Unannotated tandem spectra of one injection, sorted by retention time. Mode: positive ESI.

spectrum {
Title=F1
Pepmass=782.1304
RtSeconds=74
| m/z | интенсивность |
| :--- | :--- |
| 622.028 | 200 |
| 161.106 | 213 |
| 145.083 | 114 |
| 144.080 | 999 |
}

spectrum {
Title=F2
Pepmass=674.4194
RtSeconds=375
| m/z | интенсивность |
| :--- | :--- |
| 247.080 | 70 |
| 246.088 | 198 |
| 245.081 | 999 |
| 201.091 | 129 |
| 186.067 | 42 |
}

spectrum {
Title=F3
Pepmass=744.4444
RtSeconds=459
| m/z | интенсивность |
| :--- | :--- |
| 604.431 | 170 |
| 603.424 | 447 |
| 586.415 | 282 |
| 585.414 | 787 |
| 337.274 | 273 |
| 323.184 | 176 |
| 267.158 | 293 |
| 250.152 | 200 |
| 249.148 | 999 |
| 137.058 | 324 |
}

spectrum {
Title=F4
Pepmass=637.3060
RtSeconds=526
| m/z | интенсивность |
| :--- | :--- |
| 637.305 | 324 |
| 582.245 | 270 |
| 581.243 | 999 |
| 526.185 | 60 |
| 525.179 | 311 |
| 469.121 | 46 |
| 394.089 | 52 |
| 393.086 | 367 |
| 337.024 | 230 |
| 147.115 | 65 |
}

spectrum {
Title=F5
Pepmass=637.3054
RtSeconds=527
| m/z | интенсивность |
| :--- | :--- |
| 637.304 | 298 |
| 582.246 | 314 |
| 581.243 | 999 |
| 526.182 | 133 |
| 525.180 | 433 |
| 469.118 | 83 |
| 393.086 | 446 |
| 338.027 | 83 |
| 337.023 | 426 |
| 147.117 | 110 |
}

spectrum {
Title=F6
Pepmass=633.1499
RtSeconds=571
| m/z | интенсивность |
| :--- | :--- |
| 633.149 | 999 |
| 357.067 | 138 |
| 356.072 | 97 |
| 355.069 | 59 |
| 301.057 | 51 |
| 300.058 | 47 |
| 299.057 | 61 |
| 285.009 | 53 |
| 225.057 | 56 |
| 223.063 | 96 |
}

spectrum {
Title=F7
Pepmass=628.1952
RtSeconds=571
| m/z | интенсивность |
| :--- | :--- |
| 371.100 | 185 |
| 359.028 | 254 |
| 357.067 | 212 |
| 356.070 | 439 |
| 355.069 | 999 |
| 300.060 | 157 |
| 299.060 | 555 |
| 285.008 | 418 |
| 225.044 | 153 |
| 223.061 | 523 |
}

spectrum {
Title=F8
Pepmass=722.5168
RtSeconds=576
| m/z | интенсивность |
| :--- | :--- |
| 722.517 | 999 |
| 598.484 | 13 |
| 597.491 | 28 |
| 575.498 | 14 |
| 551.511 | 12 |
| 148.999 | 29 |
}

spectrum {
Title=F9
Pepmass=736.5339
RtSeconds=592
| m/z | интенсивность |
| :--- | :--- |
| 736.534 | 999 |
| 496.321 | 6 |
}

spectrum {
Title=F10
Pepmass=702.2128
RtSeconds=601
| m/z | интенсивность |
| :--- | :--- |
| 576.508 | 198 |
| 575.503 | 479 |
| 371.103 | 305 |
| 359.028 | 413 |
| 357.067 | 192 |
| 356.070 | 376 |
| 355.069 | 999 |
| 299.060 | 376 |
| 285.011 | 329 |
| 223.062 | 439 |
}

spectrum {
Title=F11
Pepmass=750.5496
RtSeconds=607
| m/z | интенсивность |
| :--- | :--- |
| 750.549 | 999 |
| 496.324 | 5 |
}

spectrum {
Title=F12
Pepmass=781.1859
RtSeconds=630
| m/z | интенсивность |
| :--- | :--- |
| 781.187 | 999 |
| 639.492 | 61 |
| 599.498 | 71 |
| 598.489 | 65 |
| 597.483 | 71 |
| 361.024 | 80 |
| 357.072 | 73 |
| 356.071 | 96 |
| 285.007 | 69 |
| 184.070 | 200 |
}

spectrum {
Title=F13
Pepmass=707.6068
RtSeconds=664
| m/z | интенсивность |
| :--- | :--- |
| 707.607 | 999 |
| 705.591 | 20 |
| 667.430 | 7 |
| 570.460 | 6 |
| 569.453 | 6 |
| 547.477 | 10 |
| 164.006 | 9 |
| 120.963 | 5 |
}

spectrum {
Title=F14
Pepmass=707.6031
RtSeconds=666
| m/z | интенсивность |
| :--- | :--- |
| 707.605 | 999 |
| 705.592 | 150 |
| 667.427 | 25 |
| 569.451 | 34 |
| 547.466 | 41 |
| 164.006 | 59 |
}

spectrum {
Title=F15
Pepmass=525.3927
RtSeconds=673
| m/z | интенсивность |
| :--- | :--- |
| 525.389 | 296 |
| 523.599 | 525 |
| 523.431 | 55 |
| 522.597 | 999 |
| 190.899 | 55 |
}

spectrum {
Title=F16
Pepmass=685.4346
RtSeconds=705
| m/z | интенсивность |
| :--- | :--- |
| 685.436 | 999 |
| 152.966 | 8 |
}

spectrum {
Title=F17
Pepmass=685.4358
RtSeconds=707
| m/z | интенсивность |
| :--- | :--- |
| 685.435 | 999 |
}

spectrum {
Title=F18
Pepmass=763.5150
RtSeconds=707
| m/z | интенсивность |
| :--- | :--- |
| 763.506 | 113 |
| 720.469 | 76 |
| 719.461 | 186 |
| 622.486 | 126 |
| 621.485 | 365 |
| 600.504 | 63 |
| 599.503 | 204 |
| 164.007 | 324 |
| 120.965 | 137 |
| 101.070 | 999 |
}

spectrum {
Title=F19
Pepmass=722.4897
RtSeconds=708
| m/z | интенсивность |
| :--- | :--- |
| 686.440 | 243 |
| 685.436 | 999 |
| 663.454 | 61 |
| 608.392 | 42 |
| 607.391 | 101 |
| 551.328 | 104 |
| 495.265 | 70 |
}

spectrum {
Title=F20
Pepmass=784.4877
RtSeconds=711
| m/z | интенсивность |
| :--- | :--- |
| 784.487 | 999 |
| 642.525 | 43 |
| 641.513 | 191 |
| 504.245 | 115 |
| 439.218 | 103 |
| 325.206 | 63 |
| 305.239 | 41 |
| 185.990 | 41 |
| 167.977 | 53 |
| 124.086 | 135 |
}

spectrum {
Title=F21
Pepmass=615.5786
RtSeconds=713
| m/z | интенсивность |
| :--- | :--- |
| 615.579 | 999 |
| 613.554 | 11 |
}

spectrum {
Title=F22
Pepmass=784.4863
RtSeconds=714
| m/z | интенсивность |
| :--- | :--- |
| 784.486 | 999 |
| 642.522 | 44 |
| 641.518 | 138 |
| 504.244 | 92 |
| 439.222 | 124 |
| 361.274 | 44 |
| 325.211 | 70 |
| 185.988 | 59 |
| 167.981 | 88 |
| 124.086 | 45 |
}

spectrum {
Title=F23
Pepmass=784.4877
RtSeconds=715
| m/z | интенсивность |
| :--- | :--- |
| 784.487 | 999 |
| 642.516 | 66 |
| 641.511 | 88 |
| 504.247 | 92 |
| 439.223 | 80 |
| 361.273 | 47 |
| 325.209 | 93 |
| 305.247 | 63 |
| 185.990 | 42 |
| 167.979 | 83 |
}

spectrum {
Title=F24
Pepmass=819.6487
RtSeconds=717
| m/z | интенсивность |
| :--- | :--- |
| 819.648 | 999 |
| 816.807 | 10 |
}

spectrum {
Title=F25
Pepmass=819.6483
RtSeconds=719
| m/z | интенсивность |
| :--- | :--- |
| 819.648 | 999 |
| 816.553 | 13 |
| 816.303 | 9 |
| 560.517 | 19 |
| 559.514 | 47 |
}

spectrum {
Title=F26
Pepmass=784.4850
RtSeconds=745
| m/z | интенсивность |
| :--- | :--- |
| 784.485 | 999 |
| 642.521 | 32 |
| 641.515 | 44 |
| 504.245 | 128 |
| 440.222 | 28 |
| 439.222 | 85 |
| 325.210 | 78 |
| 305.245 | 32 |
| 185.989 | 49 |
| 167.979 | 50 |
}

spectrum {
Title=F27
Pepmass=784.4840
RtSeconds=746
| m/z | интенсивность |
| :--- | :--- |
| 784.486 | 999 |
| 642.515 | 28 |
| 641.512 | 68 |
| 505.251 | 25 |
| 504.247 | 126 |
| 439.218 | 107 |
| 326.212 | 30 |
| 325.210 | 90 |
| 185.989 | 34 |
| 167.978 | 59 |
}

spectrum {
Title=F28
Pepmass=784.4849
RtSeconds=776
| m/z | интенсивность |
| :--- | :--- |
| 784.486 | 999 |
| 642.520 | 33 |
| 641.513 | 63 |
| 505.250 | 34 |
| 504.248 | 104 |
| 439.224 | 100 |
| 325.211 | 108 |
| 305.246 | 51 |
| 185.989 | 62 |
| 167.979 | 124 |
}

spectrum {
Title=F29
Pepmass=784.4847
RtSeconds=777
| m/z | интенсивность |
| :--- | :--- |
| 784.486 | 999 |
| 641.514 | 38 |
| 505.253 | 30 |
| 504.244 | 85 |
| 461.207 | 48 |
| 440.222 | 46 |
| 439.220 | 88 |
| 325.214 | 71 |
| 185.990 | 37 |
| 167.976 | 75 |
}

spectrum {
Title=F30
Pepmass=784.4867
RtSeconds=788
| m/z | интенсивность |
| :--- | :--- |
| 784.486 | 999 |
| 642.518 | 395 |
| 641.514 | 918 |
| 504.245 | 101 |
| 361.272 | 261 |
| 337.272 | 80 |
| 325.212 | 91 |
| 306.251 | 97 |
| 305.247 | 376 |
| 167.978 | 82 |
}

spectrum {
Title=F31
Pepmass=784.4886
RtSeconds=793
| m/z | интенсивность |
| :--- | :--- |
| 784.479 | 101 |
| 643.518 | 110 |
| 642.517 | 472 |
| 641.513 | 999 |
| 379.285 | 60 |
| 362.273 | 117 |
| 361.274 | 248 |
| 337.274 | 74 |
| 306.251 | 158 |
| 305.246 | 459 |
}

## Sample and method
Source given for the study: food metagenome
MS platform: maXis
Method: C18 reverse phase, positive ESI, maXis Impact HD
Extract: ethanol-water
Material: food
Study: GFOP - Food - Plate1-26;28
MassIVE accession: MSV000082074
